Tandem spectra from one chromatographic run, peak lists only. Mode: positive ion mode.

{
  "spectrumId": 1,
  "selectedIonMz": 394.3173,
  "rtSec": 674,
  "mz": [117.067,134.099,135.099,142.936,149.019,158.960,160.167,166.095,173.077,192.946,275.208,293.149,312.085,322.253,323.253,329.237,337.136,355.258,368.198,375.719,391.106,392.069,392.323],
  "intensity": [344,1000,740,294,328,328,344,445,437,328,328,302,319,571,664,328,319,395,437,404,302,462,353]
}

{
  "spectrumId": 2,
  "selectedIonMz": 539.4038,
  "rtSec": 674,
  "mz": [101.042,105.068,122.096,135.004,146.967,158.963,184.888,185.895,200.860,207.134,210.123,225.043,226.951,232.979,261.142,265.961,266.983,268.294,284.289,285.316,326.348,333.202,340.354,362.926,430.908,453.168,458.951,469.331,473.188,504.826,520.565,536.574,536.640,537.339,537.412,537.577],
  "intensity": [154,171,232,140,140,137,137,188,150,154,195,140,212,133,908,372,184,140,341,167,178,133,147,140,150,160,160,174,140,174,140,1000,167,273,208,553]
}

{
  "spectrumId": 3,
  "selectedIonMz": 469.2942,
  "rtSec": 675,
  "mz": [107.971,116.052,129.990,145.103,161.127,169.118,172.115,173.113,175.013,200.950,203.108,242.934,251.092,265.963,267.971,283.169,284.194,286.035,301.145,333.946,337.135,396.122,399.210,403.146,403.218,416.209,428.285,430.119,433.190,466.383,466.529,466.821,467.234,467.308,467.538,467.780],
  "intensity": [169,215,215,240,177,156,1000,181,164,190,181,186,186,443,249,186,190,316,181,152,156,253,148,148,203,173,215,152,186,148,299,211,312,181,460,169]
}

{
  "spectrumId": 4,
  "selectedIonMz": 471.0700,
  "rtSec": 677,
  "mz": [104.996,116.052,129.985,170.150,171.012,172.117,204.099,207.105,214.121,226.953,232.133,239.175,249.956,265.963,269.965,270.026,283.172,286.057,303.238,315.146,323.851,326.168,329.155,333.947,337.139,397.154,441.253,465.752,468.299,468.396,468.520,468.814,468.891,469.327,469.377],
  "intensity": [35,97,57,41,32,35,32,32,32,51,32,29,30,104,49,32,36,36,40,31,32,32,30,33,32,82,31,31,77,38,38,31,37,1000,203]
}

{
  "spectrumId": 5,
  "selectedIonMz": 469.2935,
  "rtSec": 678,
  "mz": [116.045,129.985,158.963,172.116,186.887,196.898,226.952,239.099,239.135,265.961,266.969,286.035,320.139,361.283,363.973,381.160,401.935,412.087,424.321,425.297,427.265,428.294,431.321,433.767,447.910,451.230,452.372,465.993,466.321,466.339,466.351,466.532,466.813,467.104,467.224,467.541],
  "intensity": [322,479,413,678,355,347,686,314,364,1000,430,529,322,364,339,339,438,364,314,397,372,355,372,471,364,314,388,339,347,446,364,488,397,463,347,984]
}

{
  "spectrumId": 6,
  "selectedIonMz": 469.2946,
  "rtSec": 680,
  "mz": [116.053,124.117,127.039,128.141,133.081,135.104,169.124,169.193,172.117,189.148,200.970,226.950,259.862,265.962,268.014,296.904,299.278,300.960,315.167,317.953,337.139,381.141,405.122,427.286,428.150,466.525,466.805,467.097,467.246,467.309,467.374,467.538],
  "intensity": [465,216,308,227,254,254,238,205,1000,249,265,454,216,697,249,205,205,233,254,233,205,211,233,243,222,378,243,844,308,454,324,373]
}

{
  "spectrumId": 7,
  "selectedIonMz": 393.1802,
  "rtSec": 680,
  "mz": [149.021,152.103,158.963,167.029,226.952,227.203,233.192,279.053,279.156,285.178,306.897,309.167,345.161,347.278,349.146,352.148,355.228,390.331,391.154,391.246,391.280],
  "intensity": [750,634,600,650,767,700,650,1000,584,667,767,767,717,700,650,600,684,584,684,617,667]
}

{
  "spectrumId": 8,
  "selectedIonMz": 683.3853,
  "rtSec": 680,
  "mz": [116.115,158.975,167.065,185.139,198.227,216.922,223.075,225.040,225.094,226.947,238.118,249.113,265.959,267.122,273.145,297.185,302.228,341.022,346.237,407.283,423.310,430.920,447.906,481.848,495.283,542.378,547.123,551.315,567.487,608.507,644.265,651.867,662.732,681.467,681.507,681.573],
  "intensity": [400,348,341,437,326,363,333,319,341,556,385,400,355,304,341,363,504,378,445,341,378,511,326,319,378,341,437,341,393,304,370,341,348,1000,541,585]
}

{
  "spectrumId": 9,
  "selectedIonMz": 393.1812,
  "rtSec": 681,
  "mz": [90.977,149.025,152.105,158.961,172.042,172.118,226.952,234.093,236.106,313.162,327.194,334.213,390.197,391.208,391.252,391.284,391.335],
  "intensity": [311,370,429,1000,513,404,235,353,328,311,471,420,319,353,479,345,286]
}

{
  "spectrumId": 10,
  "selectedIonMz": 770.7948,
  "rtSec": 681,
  "mz": [150.126,155.084,158.966,159.968,202.123,226.952,228.956,242.120,294.940,349.191,357.200,362.925,363.317,363.940,374.186,406.185,417.234,429.024,430.910,434.887,435.904,481.116,491.245,498.898,504.228,521.248,534.259,554.282,566.881,567.897,634.874,636.910,638.523,685.575,696.931,768.636],
  "intensity": [105,93,232,124,103,1000,99,137,93,93,93,156,93,97,124,95,101,131,262,95,103,116,97,238,93,137,93,108,162,146,158,93,99,97,108,169]
}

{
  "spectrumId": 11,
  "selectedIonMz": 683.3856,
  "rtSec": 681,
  "mz": [107.967,135.903,137.133,150.124,158.960,161.019,192.924,199.091,200.103,226.951,227.963,234.123,247.130,247.202,248.145,255.151,273.143,301.178,303.010,310.832,360.245,385.805,394.889,429.226,481.244,482.260,494.563,539.491,549.169,597.307,613.318,634.878,664.476,680.926,681.522,681.561],
  "intensity": [244,244,244,451,223,228,299,228,239,1000,250,261,228,244,234,282,228,282,261,250,380,250,277,228,277,234,358,244,353,228,402,250,370,228,261,282]
}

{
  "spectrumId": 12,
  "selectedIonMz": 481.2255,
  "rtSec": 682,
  "mz": [132.990,171.067,201.109,226.953,231.077,243.945,256.264,268.314,270.309,282.106,304.262,318.188,329.740,343.147,344.958,364.881,393.155,393.787,414.268,439.142,441.297,442.307,443.296,462.513,465.204,478.232,478.432,479.194,479.261,479.368,479.407,479.455,479.527],
  "intensity": [109,119,109,103,116,150,153,137,141,109,113,156,141,175,134,153,172,116,206,125,1000,316,131,128,128,144,119,219,113,131,134,147,156]
}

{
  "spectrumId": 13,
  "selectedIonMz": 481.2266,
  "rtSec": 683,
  "mz": [129.990,175.955,203.214,212.985,226.952,253.875,271.007,287.030,291.164,307.265,312.114,318.856,322.254,345.003,378.409,415.221,436.499,439.151,441.298,441.358,442.299,443.298,444.361,457.385,478.298,478.365,478.519,479.252,479.360,479.530],
  "intensity": [111,117,97,114,239,111,114,103,125,114,106,125,161,136,100,131,128,108,1000,67,222,86,133,125,119,78,97,136,106,108]
}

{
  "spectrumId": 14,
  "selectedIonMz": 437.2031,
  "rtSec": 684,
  "mz": [167.035,212.205,251.989,252.878,299.082,307.170,311.924,322.890,336.381,357.761,371.160,372.153,377.148,391.068,402.261,419.122,423.368,434.363,434.892,435.226,435.327],
  "intensity": [362,400,362,495,343,524,333,352,333,448,562,705,400,352,343,343,467,248,352,1000,781]
}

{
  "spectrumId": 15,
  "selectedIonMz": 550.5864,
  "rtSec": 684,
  "mz": [99.065,108.083,130.158,150.129,158.963,173.148,175.958,226.953,227.270,228.231,282.308,298.302,298.349,307.854,329.274,352.904,398.245,412.945,423.319,425.221,426.215,439.167,464.513,465.522,470.394,481.264,484.272,492.552,498.295,502.331,503.240,504.384,548.340,548.373,548.573,548.868],
  "intensity": [415,472,745,453,387,387,519,359,453,424,529,453,415,377,368,415,406,359,396,434,481,434,359,359,359,1000,415,547,453,462,406,359,396,529,651,566]
}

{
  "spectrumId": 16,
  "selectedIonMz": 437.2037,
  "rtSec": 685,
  "mz": [107.961,123.115,149.027,184.899,186.121,204.082,212.240,232.983,270.332,273.107,301.185,315.156,320.856,367.288,369.216,371.162,372.162,394.400,413.998,420.382,421.141,434.183,434.221,434.751,435.108,435.224,435.320],
  "intensity": [789,711,1000,770,673,865,750,750,770,692,770,635,942,884,750,981,846,789,673,750,904,770,846,884,961,692,481]
}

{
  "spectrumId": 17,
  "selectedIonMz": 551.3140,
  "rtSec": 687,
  "mz": [130.162,150.132,197.983,199.054,214.751,223.150,226.256,227.258,232.989,240.263,265.959,283.317,298.339,298.363,321.214,337.849,372.153,381.227,398.440,414.264,462.483,464.521,465.234,466.247,481.263,482.251,509.536,510.349,543.881,548.372,548.585,549.221,549.337,549.392,549.585],
  "intensity": [313,320,305,320,524,484,375,375,320,328,313,352,305,352,367,352,344,344,438,305,352,633,320,313,1000,289,289,320,438,305,578,289,320,297,398]
}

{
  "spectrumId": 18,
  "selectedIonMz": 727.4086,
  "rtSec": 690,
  "mz": [59.087,135.005,150.127,193.123,200.953,209.037,212.129,226.951,265.966,270.980,277.172,294.929,300.197,307.166,313.246,317.078,320.862,335.228,343.234,374.232,414.268,430.908,449.259,453.291,458.938,498.885,505.403,516.339,524.841,654.435,685.438,685.504,686.427,698.477,724.011,724.547],
  "intensity": [271,265,306,253,259,253,335,1000,306,300,265,329,324,277,300,359,412,318,288,318,347,377,347,259,282,259,377,312,318,288,953,377,382,700,271,265]
}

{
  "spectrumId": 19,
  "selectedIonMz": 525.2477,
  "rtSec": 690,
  "mz": [130.989,134.086,165.060,243.937,249.145,254.284,256.971,267.991,275.168,282.314,285.255,295.145,298.353,317.085,320.868,325.084,334.143,357.139,369.176,454.164,455.271,455.309,456.316,457.315,462.243,468.194,480.989,488.338,494.265,522.314,522.598,523.293,523.595],
  "intensity": [145,138,149,134,152,178,152,159,170,192,134,149,134,225,130,134,134,141,127,174,163,489,141,130,145,174,152,130,174,149,1000,293,692]
}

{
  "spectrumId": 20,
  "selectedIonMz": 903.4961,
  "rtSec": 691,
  "mz": [226.951,294.941,362.925,430.915,455.304,494.561,495.563,498.899,503.235,521.245,522.261,537.248,538.256,563.244,565.231,566.242,566.890,581.285,583.279,606.237,607.254,608.263,621.277,623.290,624.276,625.265,634.872,661.308,663.736,702.865,704.871,770.853,885.537,886.560,900.567,901.581],
  "intensity": [1000,204,470,444,326,300,208,428,562,272,291,566,598,176,208,243,249,198,237,208,383,198,179,252,268,633,361,204,176,387,176,486,176,249,195,281]
}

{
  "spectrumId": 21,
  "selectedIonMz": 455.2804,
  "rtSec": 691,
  "mz": [167.076,173.077,173.119,184.890,185.890,242.281,269.299,307.190,315.146,317.209,319.100,320.863,329.147,357.102,371.153,383.335,385.207,409.213,413.263,414.263,432.285,450.111,452.517,452.798,453.159,453.237,453.297,453.521],
  "intensity": [369,321,226,232,268,238,244,214,292,268,232,208,208,226,143,208,232,250,280,262,232,274,708,220,286,268,595,1000]
}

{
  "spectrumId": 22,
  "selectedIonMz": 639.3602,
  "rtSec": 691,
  "mz": [122.098,123.098,145.010,150.129,158.962,167.014,184.112,210.995,215.092,219.099,226.947,227.954,227.978,233.001,234.114,243.118,252.260,265.958,265.982,283.261,284.263,297.165,302.003,309.136,344.241,379.919,385.254,389.165,439.145,439.883,467.295,505.304,570.319,574.939,637.386,637.536],
  "intensity": [394,349,318,371,440,402,318,318,326,371,614,333,402,432,386,318,326,735,394,1000,333,318,333,424,326,379,440,364,326,318,326,333,447,318,447,682]
}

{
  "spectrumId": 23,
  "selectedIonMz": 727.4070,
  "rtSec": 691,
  "mz": [150.131,158.963,183.061,191.104,216.928,223.128,226.951,247.095,265.965,300.967,307.225,315.185,320.851,333.173,345.242,371.163,379.275,387.236,404.910,420.886,430.914,456.830,475.290,548.497,592.808,601.432,607.546,609.863,685.437,686.437,687.427,691.463,724.423,724.514,725.013,725.437],
  "intensity": [298,305,340,376,518,326,461,298,362,298,390,312,560,291,326,298,333,298,298,305,539,319,489,319,383,362,319,312,1000,461,518,333,312,347,298,432]
}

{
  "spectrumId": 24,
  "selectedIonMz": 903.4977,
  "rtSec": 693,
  "mz": [158.966,226.950,294.936,362.935,403.286,456.286,477.261,494.562,495.564,503.243,520.241,521.246,522.262,537.248,537.371,538.255,538.516,539.261,565.243,566.245,566.879,581.273,582.277,606.246,607.251,625.267,626.265,634.876,635.881,661.295,702.861,799.534,838.831,885.551,887.571,901.580],
  "intensity": [170,383,163,181,140,211,131,523,135,418,188,307,147,225,165,585,131,427,638,147,257,310,156,273,220,1000,317,151,156,319,163,135,149,326,197,234]
}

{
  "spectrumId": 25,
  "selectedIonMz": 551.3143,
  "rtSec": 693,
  "mz": [107.971,130.155,158.964,172.123,179.178,199.141,226.956,238.988,242.287,243.947,254.285,269.305,273.132,275.181,276.166,285.299,297.295,297.353,298.352,321.218,345.194,385.176,464.877,465.514,481.259,485.151,486.919,508.242,518.334,518.375,520.324,549.316,549.345,549.582],
  "intensity": [562,438,573,528,494,585,629,438,573,528,809,483,416,539,483,494,416,438,438,517,494,404,416,528,1000,416,461,539,607,708,483,404,506,697]
}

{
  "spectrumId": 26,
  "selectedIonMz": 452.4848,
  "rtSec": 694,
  "mz": [141.086,149.027,184.912,187.036,189.014,222.146,226.948,228.263,229.274,248.147,254.287,256.305,315.100,320.869,371.159,382.292,405.242,409.193,411.276,413.270,414.308,418.318,449.253,449.292,450.294],
  "intensity": [620,607,494,570,696,545,456,595,469,506,506,582,506,519,582,519,481,456,456,1000,582,607,456,646,899]
}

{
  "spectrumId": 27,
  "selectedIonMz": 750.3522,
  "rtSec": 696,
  "mz": [158.975,165.104,217.107,226.950,236.059,256.955,285.127,311.937,329.248,333.060,388.235,432.292,447.900,459.892,462.785,474.941,481.106,491.310,494.564,523.355,598.025,653.331,654.324,674.197,683.143,693.343,702.750,706.473,709.376,710.384,711.378,712.378,713.374,719.974,747.824,748.542],
  "intensity": [53,48,43,176,44,51,45,45,51,42,45,53,88,43,45,53,42,52,75,42,47,42,63,42,42,136,51,46,1000,692,552,286,65,48,46,64]
}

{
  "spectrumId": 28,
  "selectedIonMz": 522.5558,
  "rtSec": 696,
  "mz": [108.087,130.164,152.046,173.079,184.893,200.144,245.154,254.282,270.325,282.319,283.212,296.313,320.863,366.109,419.140,438.236,441.292,442.291,447.363,454.447,454.982,455.316,456.290,456.328,457.301,461.400,464.542,488.335,492.550,508.416,519.417,519.577,519.825,520.415,520.575,520.819],
  "intensity": [270,377,245,264,277,283,283,270,258,503,358,283,270,283,321,277,333,245,277,264,270,1000,245,277,358,264,289,283,308,390,264,270,277,371,893,333]
}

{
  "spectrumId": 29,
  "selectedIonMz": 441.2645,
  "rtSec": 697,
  "mz": [113.095,122.099,123.126,187.110,217.101,218.916,226.948,261.124,271.914,305.982,308.003,308.891,309.027,313.105,315.076,320.066,320.869,334.176,341.280,368.385,371.163,372.166,377.116,399.186,401.291,408.268,438.236,438.286,438.505,439.189,439.246,439.506],
  "intensity": [400,367,233,253,293,287,293,280,300,287,253,293,233,387,247,313,300,267,253,233,513,634,300,327,387,287,780,367,981,253,833,1000]
}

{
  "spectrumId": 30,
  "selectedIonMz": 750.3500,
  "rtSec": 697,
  "mz": [160.968,174.932,219.084,226.953,255.974,270.984,271.088,275.023,337.136,338.968,344.895,441.312,447.902,449.136,495.570,507.372,520.238,521.211,542.922,569.955,665.429,683.460,685.436,693.348,695.359,709.379,710.381,710.484,711.376,712.382,712.600,713.376,717.564,719.863,747.536,748.478],
  "intensity": [30,36,35,86,31,39,53,30,30,33,35,30,40,30,43,32,34,30,31,32,33,34,32,112,51,1000,478,60,654,197,33,47,34,35,63,41]
}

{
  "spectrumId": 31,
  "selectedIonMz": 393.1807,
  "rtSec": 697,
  "mz": [148.127,158.963,169.157,189.091,229.033,237.069,263.109,264.065,325.271,327.147,330.278,390.257,390.374,391.285],
  "intensity": [539,570,539,539,862,693,585,585,539,708,600,1000,539,600]
}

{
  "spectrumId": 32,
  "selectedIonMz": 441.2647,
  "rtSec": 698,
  "mz": [127.112,132.081,135.091,158.963,172.115,175.030,183.099,198.993,199.128,219.955,224.010,231.086,253.099,261.145,265.967,273.962,275.113,303.139,304.974,315.157,353.230,359.170,371.161,372.164,375.207,400.261,406.161,430.910,436.890,438.240,438.371,438.417,438.503,439.234,439.279,439.507],
  "intensity": [224,219,281,198,271,203,198,234,234,203,219,208,198,198,198,271,271,224,214,500,229,240,667,255,255,234,255,234,198,411,203,240,1000,886,422,843]
}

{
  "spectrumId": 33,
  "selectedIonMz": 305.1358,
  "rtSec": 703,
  "mz": [150.130,222.993,236.153,245.903,273.887,275.189,285.274,303.146],
  "intensity": [494,680,680,680,640,574,480,1000]
}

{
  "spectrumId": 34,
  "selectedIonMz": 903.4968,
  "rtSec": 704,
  "mz": [226.952,243.946,362.930,493.257,494.565,498.901,503.245,504.250,521.254,522.260,537.249,538.257,539.260,540.260,547.236,565.245,566.250,567.250,581.276,582.275,606.246,607.253,608.259,609.267,624.259,625.265,626.269,627.269,634.886,702.867,770.847,799.556,885.555,886.556,900.565,901.599],
  "intensity": [160,65,64,74,66,52,245,124,196,95,336,672,147,88,65,499,230,55,122,88,99,282,141,49,68,1000,270,81,85,71,49,57,138,65,61,48]
}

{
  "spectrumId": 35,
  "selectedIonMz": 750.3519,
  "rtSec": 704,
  "mz": [693.347,695.344,709.381,710.384,711.381,712.383,713.387],
  "intensity": [44,29,1000,455,596,213,46]
}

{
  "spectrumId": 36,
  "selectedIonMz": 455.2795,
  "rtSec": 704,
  "mz": [155.109,184.891,184.977,216.923,216.949,226.245,231.029,242.279,246.181,276.173,302.142,303.108,315.161,329.130,329.180,366.179,385.189,389.166,409.367,412.352,413.091,413.266,413.318,439.359,448.872,452.306,452.518,453.190,453.310,453.522,455.278],
  "intensity": [111,100,92,85,85,85,96,83,83,92,77,115,77,85,100,75,64,75,77,109,117,85,88,88,83,177,1000,73,53,714,523]
}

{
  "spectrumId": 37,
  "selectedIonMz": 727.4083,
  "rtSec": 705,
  "mz": [101.039,119.089,136.108,141.018,150.125,151.138,158.964,200.951,226.950,245.148,252.878,265.955,300.129,300.967,305.173,315.154,319.179,329.249,341.226,369.032,409.206,428.080,430.908,442.304,472.333,583.896,604.252,654.565,657.357,658.515,663.451,685.437,686.432,689.290,724.507,725.565],
  "intensity": [333,247,276,310,282,253,304,299,672,276,592,259,259,327,282,259,310,293,241,247,276,259,362,247,293,264,293,299,247,276,247,1000,374,264,333,247]
}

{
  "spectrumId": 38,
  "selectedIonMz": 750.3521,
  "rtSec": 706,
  "mz": [693.346,694.349,695.342,709.377,710.379,711.377,712.380,713.380],
  "intensity": [54,23,32,1000,523,535,187,41]
}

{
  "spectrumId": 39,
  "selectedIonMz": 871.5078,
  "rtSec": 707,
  "mz": [158.962,226.949,243.940,296.130,306.940,362.923,403.223,430.909,441.295,455.276,455.312,459.219,461.234,494.562,495.566,498.892,532.242,533.254,533.529,534.259,535.262,548.266,566.891,582.847,591.288,592.266,593.274,594.278,595.282,596.291,702.881,830.290,868.569,868.802,869.561,869.850],
  "intensity": [34,109,29,22,21,30,22,49,72,24,34,34,25,30,23,34,22,417,21,212,39,21,36,27,22,455,1000,484,139,77,31,43,31,26,32,27]
}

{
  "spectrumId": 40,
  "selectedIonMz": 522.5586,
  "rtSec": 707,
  "mz": [95.085,162.992,203.906,221.133,226.952,227.090,240.273,241.282,242.260,254.291,282.315,292.301,299.350,316.165,317.925,320.150,320.869,337.158,337.849,342.126,383.154,440.155,441.302,442.291,455.315,482.391,503.310,519.361,519.568,519.820,520.321,520.362,520.428,520.544,520.577,520.825],
  "intensity": [927,495,410,421,495,547,537,421,410,484,726,442,474,421,474,431,747,484,431,452,463,442,937,410,421,410,474,600,695,505,516,463,537,526,1000,463]
}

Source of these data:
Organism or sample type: Cyanobacteria
Instrument: maXis
Study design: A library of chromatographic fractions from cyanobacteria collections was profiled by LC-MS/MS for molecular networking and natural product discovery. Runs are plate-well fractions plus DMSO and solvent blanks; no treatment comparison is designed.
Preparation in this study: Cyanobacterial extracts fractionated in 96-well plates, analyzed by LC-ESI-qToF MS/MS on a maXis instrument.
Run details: method: LC-ESI-qToF MS/MS, maXis
Study: Cyanobacteria
